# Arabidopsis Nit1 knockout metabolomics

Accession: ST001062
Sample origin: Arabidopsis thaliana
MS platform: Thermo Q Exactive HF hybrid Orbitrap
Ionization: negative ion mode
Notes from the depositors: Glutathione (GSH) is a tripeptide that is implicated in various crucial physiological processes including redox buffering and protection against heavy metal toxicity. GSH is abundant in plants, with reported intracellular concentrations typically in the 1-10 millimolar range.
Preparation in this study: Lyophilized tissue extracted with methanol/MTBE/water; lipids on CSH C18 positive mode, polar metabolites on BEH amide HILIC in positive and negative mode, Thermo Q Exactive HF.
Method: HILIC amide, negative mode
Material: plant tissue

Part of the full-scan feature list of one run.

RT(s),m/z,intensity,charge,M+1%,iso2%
332,299.090,2.7e5,-,-,-
332,158.033,1.4e6,-,-,-
332,100.932,9.3e5,-,-,-
332,315.081,9.2e5,1,4,-
333,250.072,3.1e6,1,11,-
333,140.009,1.1e6,-,-,-
333,353.037,1.0e6,1,10,-
333,645.257,8.1e5,1,34,-
333,613.237,4.7e5,-,-,-
333,225.024,3.9e5,-,-,-
333,337.063,3.7e5,-,-,-
333,221.066,2.8e5,-,-,-
333,195.010,2.7e5,-,-,-
333,287.077,2.6e5,-,-,-
333,220.032,1.3e6,-,-,-
333,193.013,7.9e5,-,-,-
333,111.008,7.6e5,-,-,-
333,372.115,4.5e5,-,-,-
334,116.927,6.9e5,-,-,-
334,101.023,5.2e5,-,-,-
334,365.124,4.1e5,1,20,-
334,103.002,3.6e5,-,-,-
334,257.988,3.0e5,-,-,-
334,405.177,1.2e6,1,24,-
334,338.088,3.8e5,-,-,-
335,211.024,3.5e6,1,9,1
335,72.992,4.1e5,-,-,-
335,387.130,2.9e5,1,17,-
336,129.018,1.9e6,1,6,-
336,146.965,7.7e5,-,-,-
336,315.109,7.6e5,1,17,-
336,378.104,5.5e5,1,16,-
336,162.939,3.6e5,-,-,-
336,292.031,3.0e5,-,-,-
336,424.050,2.9e5,1,24,-
336,338.147,2.8e5,1,19,-
336,401.143,2.7e5,1,20,-
336,99.008,1.7e6,-,-,-
336,85.028,4.2e5,-,-,-
337,339.093,2.0e6,1,15,4
337,329.065,1.3e6,1,12,27
337,435.057,9.5e5,-,-,-
337,293.088,8.5e5,1,13,-
337,134.864,6.1e5,-,-,-
337,275.152,1.2e6,1,17,-
337,112.987,7.1e5,1,6,-
337,326.109,6.1e5,1,14,-
337,111.008,9.1e5,-,-,-
337,112.984,3.8e5,1,11,-
337,347.026,3.3e5,-,-,-
338,299.090,6.5e5,1,13,31
338,192.033,5.3e5,-,-,-
338,209.066,4.3e5,1,7,30
338,534.139,4.1e5,-,-,-
338,128.958,2.9e5,-,-,-
338,489.152,2.3e6,1,26,5
338,99.008,1.6e6,-,-,-
338,405.177,7.2e5,1,18,-
338,451.219,3.4e5,1,21,-
338,351.166,3.1e5,1,18,-
338,535.145,3.0e5,-,-,-
339,471.208,3.0e5,1,23,-
340,133.013,1.2e6,-,-,-
340,464.278,1.0e6,1,21,-
340,132.867,6.7e5,-,-,-
340,544.168,2.2e6,1,26,5
340,561.158,1.3e6,1,25,5
340,508.099,9.6e5,1,20,11
340,175.024,8.9e5,1,6,-
340,241.899,6.4e5,-,-,-
340,498.162,4.2e5,-,-,-
341,111.008,7.4e5,-,-,-
341,101.023,4.9e5,-,-,-
341,242.015,3.5e5,-,-,-
341,89.023,3.2e5,-,-,-
341,85.028,3.2e5,-,-,-
341,100.003,3.1e5,-,-,-
342,341.124,1.2e6,1,19,-
342,407.110,5.8e5,1,21,-
342,427.197,4.1e5,1,24,-
342,411.203,1.3e6,1,23,4
342,206.049,5.3e5,-,-,-
342,344.027,3.3e5,1,13,-
342,401.109,2.5e5,1,19,-
343,457.208,1.9e6,1,25,4
343,306.962,9.5e5,-,-,-
343,473.203,8.5e5,1,26,-
343,221.066,5.8e5,-,-,-
343,101.023,5.1e5,-,-,-
343,205.123,3.4e5,1,17,-
343,255.822,2.8e5,-,-,-
343,187.860,1.2e6,-,-,-
343,518.188,8.1e5,1,22,6
343,214.880,7.8e5,-,-,-
343,160.841,5.7e5,-,-,-
343,162.838,5.7e5,-,-,-
343,161.045,3.9e5,-,-,-
343,534.183,3.8e5,1,31,-
343,267.072,3.4e5,-,-,-
344,115.002,3.0e5,-,-,-
344,417.691,3.0e5,-,-,-
344,422.422,3.0e5,-,-,-
344,128.034,2.8e6,-,-,-
345,841.101,3.2e6,1,31,29
345,105.014,1.5e6,-,-,-
345,424.038,1.4e6,1,15,-
345,194.927,5.9e5,-,-,-
345,320.959,5.6e5,-,-,-
345,241.002,5.2e5,-,-,-
345,223.028,5.2e5,-,-,-
345,95.951,4.9e5,-,-,-
345,105.510,4.3e5,-,-,-
345,105.262,4.1e5,-,-,-
345,74.989,3.9e5,-,-,-
345,95.949,3.4e5,-,-,-
345,98.955,3.4e5,-,-,-
345,105.512,2.5e5,-,-,-
345,105.011,2.9e6,-,-,-
345,197.807,7.7e5,-,-,-
345,195.810,6.4e5,-,-,-
345,134.894,5.8e5,-,-,-
345,518.013,5.8e5,-,-,-
345,452.019,4.2e5,-,-,-
345,199.804,3.5e5,-,-,-
345,430.764,3.0e5,-,-,-
345,409.722,3.0e5,-,-,-
346,100.932,8.5e5,-,-,-
346,189.857,8.3e5,-,-,-
346,178.036,7.6e5,-,-,-
346,241.899,3.2e5,-,-,-
346,656.147,2.7e5,1,36,-
347,132.867,3.0e5,-,-,-
347,142.025,2.8e5,-,-,-
347,593.152,2.6e5,-,-,-
347,96.959,1.1e6,-,-,-
347,111.008,6.6e5,-,-,-
347,135.011,4.2e5,-,-,-
347,89.023,4.0e5,-,-,-
347,623.162,3.0e5,1,36,-
347,226.108,2.8e5,-,-,-
348,91.002,1.7e6,-,-,-
348,256.020,4.3e5,-,-,-
348,175.060,2.7e5,-,-,-
348,195.029,2.6e5,-,-,-
348,831.505,1.8e6,1,47,-
348,833.519,1.3e6,1,45,13
348,371.135,7.1e5,1,16,-
348,147.065,3.1e5,-,-,-
349,431.120,2.0e6,1,17,5
349,429.177,8.4e5,1,24,-
349,111.008,6.5e5,1,8,-
349,448.110,6.0e5,1,20,-
350,385.114,1.6e6,1,20,3
350,221.118,5.4e5,1,11,-
350,113.023,2.7e5,-,-,-
350,498.162,3.7e6,1,24,5
350,544.168,3.5e6,1,27,6
350,223.024,3.5e6,1,9,1
350,129.018,1.5e6,-,-,-
350,191.019,1.5e6,1,7,-
350,185.031,1.4e6,1,6,-
350,487.125,1.3e6,1,24,5
350,228.037,1.1e6,-,-,-
350,132.867,7.5e5,-,-,-
350,111.008,7.5e5,1,7,-
350,133.013,7.2e5,-,-,-
350,133.049,6.7e5,-,-,-
350,473.203,6.5e5,1,24,-
350,175.024,5.4e5,1,7,-
350,142.025,3.3e5,-,-,-
350,115.002,3.2e5,-,-,-
350,72.992,3.2e5,-,-,-
350,224.004,2.9e5,-,-,-
350,100.003,2.8e5,-,-,-
350,534.183,2.7e5,1,31,-
350,471.187,2.6e5,1,38,-
351,561.158,2.5e6,1,28,6
351,534.139,6.4e5,-,-,-
351,594.151,3.7e5,-,-,-
351,214.880,5.8e5,-,-,-
351,112.984,3.5e5,-,-,-
352,94.980,1.0e6,-,-,-
352,310.093,1.0e6,1,14,-
352,189.857,3.9e5,-,-,-
352,287.008,3.7e5,1,10,-
352,187.860,5.1e5,-,-,-
352,146.965,4.6e5,-,-,-
352,460.132,3.8e5,1,22,-
352,214.056,3.5e5,-,-,-
352,535.145,3.0e5,-,-,-
352,403.161,2.6e5,1,20,-
352,225.061,2.5e5,-,-,-
352,241.999,2.5e5,-,-,-
353,197.066,2.8e6,1,8,2
353,187.037,6.6e5,1,6,33
353,241.899,4.5e5,-,-,-
353,365.124,1.6e6,-,-,-
353,179.055,8.8e5,-,-,-
353,111.008,7.4e5,-,-,-
353,181.017,3.6e5,-,-,-
353,85.028,3.6e5,-,-,-
353,116.927,3.0e5,-,-,-
353,427.161,2.9e5,1,22,-
354,374.059,1.3e6,-,-,-
354,133.049,5.7e5,-,-,-
354,215.032,5.5e5,1,6,31
354,242.052,5.4e5,-,-,-
354,99.008,1.3e6,-,-,-
354,89.023,5.9e5,-,-,-
354,134.864,4.8e5,-,-,-
354,101.023,4.7e5,-,-,-
354,121.028,3.3e5,-,-,-
354,223.097,3.2e5,-,-,-
354,113.023,2.8e5,-,-,-
354,656.148,2.6e5,1,34,-
354,357.119,2.5e5,-,-,-
354,369.083,2.5e5,1,14,-
355,593.152,2.8e6,1,32,8
355,366.128,2.9e5,-,-,-
355,406.031,2.5e5,-,-,-
356,533.167,3.8e5,1,21,-
356,148.006,6.8e5,-,-,-
356,72.992,2.6e5,-,-,-
357,339.053,1.1e6,-,-,-
357,339.181,8.2e5,1,18,-
357,701.135,4.7e5,1,32,-
357,717.108,4.6e5,1,41,-
357,533.105,4.3e5,1,15,-
357,179.071,3.5e5,-,-,-
357,519.100,3.4e5,-,-,-
357,207.029,3.1e5,-,-,-
357,150.027,2.6e5,-,-,-
357,237.040,2.5e5,-,-,-
357,149.986,2.5e5,-,-,-
358,149.023,3.7e6,-,-,-
358,71.012,1.8e6,-,-,-
358,115.002,1.7e6,-,-,-
358,208.037,1.6e6,1,11,-
358,121.028,1.4e6,-,-,-
358,164.047,1.4e6,1,10,-
358,371.135,8.2e5,1,29,-
358,337.150,6.4e5,-,-,-
358,75.462,6.2e5,-,-,-
358,193.013,4.8e5,-,-,-
358,422.042,4.1e5,-,-,-
358,163.039,3.4e5,-,-,-
358,85.020,2.7e5,-,-,-
359,532.103,1.5e6,-,-,-
359,321.062,1.0e6,1,20,-
359,817.145,7.0e5,1,33,-
359,421.049,5.0e5,-,-,-
359,85.019,4.2e5,-,-,-
359,71.011,3.0e5,-,-,-
359,371.101,2.7e5,-,-,-
359,84.768,2.1e6,-,-,-
359,419.029,1.7e6,1,16,-
359,557.021,7.6e5,-,-,-
359,259.013,6.9e5,-,-,-
359,119.266,6.3e5,-,-,-
359,119.269,3.7e5,-,-,-
359,315.011,3.0e5,-,-,-
360,310.093,4.5e5,-,-,-
360,427.161,2.5e5,-,-,-
360,226.862,2.5e6,-,-,-
360,144.908,2.1e6,-,-,-
360,225.865,5.4e5,-,-,-
360,223.003,3.7e5,-,-,-
360,196.923,3.4e5,-,-,-
360,129.037,2.9e5,-,-,-
361,438.998,1.9e6,1,23,5
361,98.955,8.5e5,-,-,-
361,379.942,7.2e5,-,-,-
361,545.022,6.9e5,-,-,-
361,285.001,5.2e5,-,-,-
361,320.959,4.6e5,-,-,-
361,563.102,4.5e5,-,-,-
361,176.916,3.4e5,-,-,-
361,402.068,2.7e5,-,-,-
361,258.062,2.4e5,-,-,-
361,527.011,2.4e6,1,25,15
361,111.763,1.8e6,-,-,-
361,241.002,1.6e6,-,-,-
361,111.766,9.9e5,-,-,-
361,787.135,7.7e5,1,33,-
361,895.116,7.0e5,1,36,-
361,283.086,6.5e5,-,-,-
361,815.161,4.9e5,-,-,-
361,95.951,3.0e5,-,-,-
361,112.014,2.9e5,-,-,-
361,372.043,8.0e5,-,-,-
361,100.932,7.0e5,-,-,-
361,121.028,5.4e5,-,-,-
361,205.044,2.8e5,-,-,-
362,496.079,7.5e5,1,19,-
362,353.172,3.7e5,-,-,-
362,207.050,3.3e5,-,-,-
362,485.988,2.6e5,-,-,-
362,101.507,2.9e5,-,-,-
363,100.932,7.3e5,-,-,-
363,231.931,6.5e5,-,-,-
363,133.049,6.3e5,-,-,-
363,675.106,5.6e5,1,25,-
363,187.941,2.5e5,-,-,-
364,369.083,1.3e6,1,19,-
364,191.019,1.2e6,1,8,-
364,439.161,1.4e6,1,22,-
364,132.867,4.7e5,-,-,-
364,185.031,3.3e5,-,-,-
365,228.037,2.6e5,-,-,-
365,323.089,1.6e6,1,15,3
365,535.146,2.9e5,1,27,-
366,111.008,5.6e5,-,-,-
366,139.998,4.5e5,1,5,-
366,116.927,2.9e5,-,-,-
366,188.035,2.9e5,1,20,-
366,128.034,4.1e6,-,-,-
366,129.018,1.0e6,1,8,-
366,463.173,7.7e5,1,24,-
366,115.002,6.5e5,-,-,-
366,161.008,4.3e5,-,-,-
366,145.013,3.6e5,-,-,-
366,440.024,3.4e5,1,19,-
366,424.050,3.1e5,1,17,-
366,100.003,2.9e5,-,-,-
367,361.114,4.3e5,1,15,-
367,133.050,6.7e5,-,-,-
367,111.008,5.3e5,-,-,-
367,659.124,7.0e5,1,31,12
367,353.172,6.5e5,1,21,-
367,112.987,4.1e5,-,-,-
367,267.074,3.9e5,1,9,-
367,463.049,3.9e5,-,-,-
367,134.864,3.5e5,-,-,-
367,85.028,2.7e5,-,-,-
368,223.025,1.2e6,1,11,-
368,418.085,8.4e5,1,19,-
368,132.867,5.6e5,-,-,-
368,175.024,4.4e5,-,-,-
368,181.017,3.9e5,-,-,-
368,112.984,3.5e5,-,-,-
368,128.958,2.7e5,-,-,-
368,429.177,2.6e5,-,-,-
368,241.899,2.5e5,-,-,-
368,500.157,2.1e6,1,28,6
368,111.008,5.8e5,-,-,-
368,356.084,3.7e5,1,14,-
368,514.157,3.1e5,1,26,-
368,325.078,2.9e5,1,14,-
369,236.005,2.3e6,1,7,-
369,99.008,1.1e6,-,-,-
369,133.049,8.2e5,1,6,-
369,146.965,4.0e5,-,-,-
369,242.015,3.2e5,-,-,-
369,224.004,2.5e5,-,-,-
369,124.983,6.4e5,-,-,-
370,142.998,1.3e6,1,6,-
370,306.076,4.4e5,-,-,-
370,184.032,4.2e5,-,-,-
370,610.200,3.4e5,1,33,-
370,345.109,7.5e5,1,19,-
370,549.086,6.5e5,1,24,10
370,495.075,4.2e5,1,24,-
370,446.116,3.2e5,1,16,-
370,215.032,2.6e5,-,-,-
371,91.002,1.8e6,1,3,-
371,341.124,1.3e6,1,19,3
371,358.099,4.6e5,-,-,-
371,242.052,4.0e5,1,8,-
371,481.174,1.4e6,1,19,5
371,236.056,4.1e5,-,-,-
371,480.177,3.6e5,-,-,-
372,187.860,7.1e5,-,-,-
372,214.880,4.9e5,-,-,-
372,189.857,4.0e5,-,-,-
372,695.214,4.0e5,-,-,-
372,448.155,2.9e5,-,-,-
372,427.061,1.2e6,-,-,-
372,355.104,1.0e6,-,-,-
372,411.088,1.0e6,-,-,-
372,490.160,3.8e5,-,-,-
372,115.919,3.1e5,-,-,-
373,100.932,1.2e6,-,-,-
373,217.035,9.2e5,-,-,-
373,357.119,9.2e5,1,19,-
373,535.132,5.9e5,-,-,-
373,550.160,2.8e6,1,26,-
373,93.971,8.3e5,-,-,-
373,106.980,5.5e5,-,-,-
373,81.951,3.8e5,-,-,-
373,294.975,3.0e5,-,-,-
374,194.793,2.3e6,-,-,-
374,193.308,2.3e6,-,-,-
374,93.972,1.1e6,-,-,-
374,81.952,8.4e5,-,-,-
374,191.798,7.3e5,-,-,-
374,196.339,7.0e5,-,-,-
374,80.964,2.8e5,-,-,-
375,79.954,4.2e6,-,-,-
375,97.276,2.3e6,-,-,-
375,97.278,1.0e6,-,-,-
